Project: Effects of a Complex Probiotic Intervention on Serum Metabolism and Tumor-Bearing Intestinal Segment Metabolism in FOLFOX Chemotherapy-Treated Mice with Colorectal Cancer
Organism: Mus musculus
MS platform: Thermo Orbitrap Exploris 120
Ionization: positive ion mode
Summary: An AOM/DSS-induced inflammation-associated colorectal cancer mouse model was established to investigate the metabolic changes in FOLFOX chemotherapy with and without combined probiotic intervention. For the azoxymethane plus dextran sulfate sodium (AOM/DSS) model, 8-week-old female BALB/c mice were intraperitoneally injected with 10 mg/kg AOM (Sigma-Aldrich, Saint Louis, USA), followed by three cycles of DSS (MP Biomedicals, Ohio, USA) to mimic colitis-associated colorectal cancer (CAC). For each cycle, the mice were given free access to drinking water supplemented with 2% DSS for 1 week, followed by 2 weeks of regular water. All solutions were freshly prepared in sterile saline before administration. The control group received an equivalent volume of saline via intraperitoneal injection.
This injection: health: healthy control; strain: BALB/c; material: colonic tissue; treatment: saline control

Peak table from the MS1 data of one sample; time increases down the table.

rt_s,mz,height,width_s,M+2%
236,258.076,2.3e5,4,-
237,355.092,3.8e6,3,-
237,205.082,3.2e6,4,-
237,660.107,2.5e6,3,-
237,323.102,2.0e6,4,-
237,228.027,1.8e6,4,-
237,447.220,1.5e6,3,-
237,349.100,1.4e6,3,36
237,300.155,1.3e6,5,-
237,262.103,1.2e6,5,-
237,682.089,1.1e6,3,-
237,439.017,1.1e6,3,-
237,445.025,8.9e5,3,-
237,288.065,8.6e5,4,-
237,417.209,8.3e5,3,-
237,286.139,7.7e5,3,-
237,309.129,7.3e5,3,-
237,222.097,7.3e5,3,-
237,391.194,6.9e5,3,-
237,343.234,6.6e5,5,-
237,317.182,5.3e5,3,-
237,377.074,4.8e5,3,-
237,210.016,4.2e5,5,-
237,210.134,3.9e5,6,-
237,338.145,3.6e5,16,-
237,826.442,2.7e5,3,-
237,509.055,2.7e5,3,-
237,188.055,2.6e5,3,-
237,604.129,2.3e5,3,-
237,345.084,2.0e6,5,10
237,430.704,1.5e6,3,-
237,302.134,1.3e6,3,-
237,361.058,9.6e5,4,-
237,250.009,7.5e5,5,-
237,388.218,7.0e5,3,-
237,1042.021,5.5e5,2,-
237,247.103,3.9e5,2,-
237,419.188,3.8e5,3,-
237,209.128,3.4e5,3,-
237,331.111,3.4e5,4,-
237,203.114,3.4e5,2,-
237,329.171,3.3e5,3,-
237,411.224,2.9e5,5,-
237,332.145,2.5e5,7,-
238,246.145,2.1e6,3,-
238,303.177,1.8e6,3,-
238,110.071,8.3e5,13,-
238,128.070,7.2e5,47,-
238,343.209,6.8e5,5,-
238,262.176,6.5e5,3,-
238,537.144,5.9e5,3,-
238,271.103,5.1e5,4,-
238,303.130,4.4e5,3,-
238,333.188,3.5e5,5,-
238,418.241,3.2e5,4,-
238,367.066,2.9e5,3,-
238,351.024,2.8e5,3,-
238,266.160,2.7e5,4,-
238,285.145,2.6e5,4,-
238,286.122,2.5e5,6,-
238,288.119,2.4e5,10,-
239,274.103,2.8e6,3,-
239,317.193,2.5e6,3,-
239,227.114,1.1e6,3,-
239,347.204,1.1e6,3,-
239,591.276,7.4e5,4,-
239,309.014,6.8e5,5,-
239,369.035,6.4e5,3,-
239,157.083,5.0e5,4,-
239,403.230,4.1e5,4,-
239,284.086,3.8e5,3,-
239,373.219,3.7e5,5,-
239,245.124,3.6e5,3,-
239,409.027,3.6e5,3,-
239,367.197,8.4e5,7,-
239,341.182,6.2e5,16,-
239,244.093,5.3e5,5,-
239,561.094,4.4e5,4,-
239,275.135,4.2e5,3,-
239,503.257,4.1e5,3,-
239,315.156,4.1e5,3,-
239,280.139,3.8e5,9,-
239,306.130,3.1e5,5,-
239,474.292,3.0e5,3,-
239,316.103,2.6e5,9,-
239,357.177,2.5e5,5,-
239,163.050,2.3e5,44,-
239,577.067,2.3e5,2,-
240,322.071,1.4e6,7,-
240,521.101,1.3e6,3,-
240,318.058,9.3e5,3,-
240,401.984,5.7e5,4,-
240,318.077,3.3e5,3,-
240,345.105,2.7e5,3,-
240,344.053,2.7e5,7,-
240,304.060,2.6e5,8,-
240,417.959,2.6e5,3,-
241,142.938,1.0e6,4,-
241,262.888,8.4e5,3,-
241,278.862,6.8e5,3,-
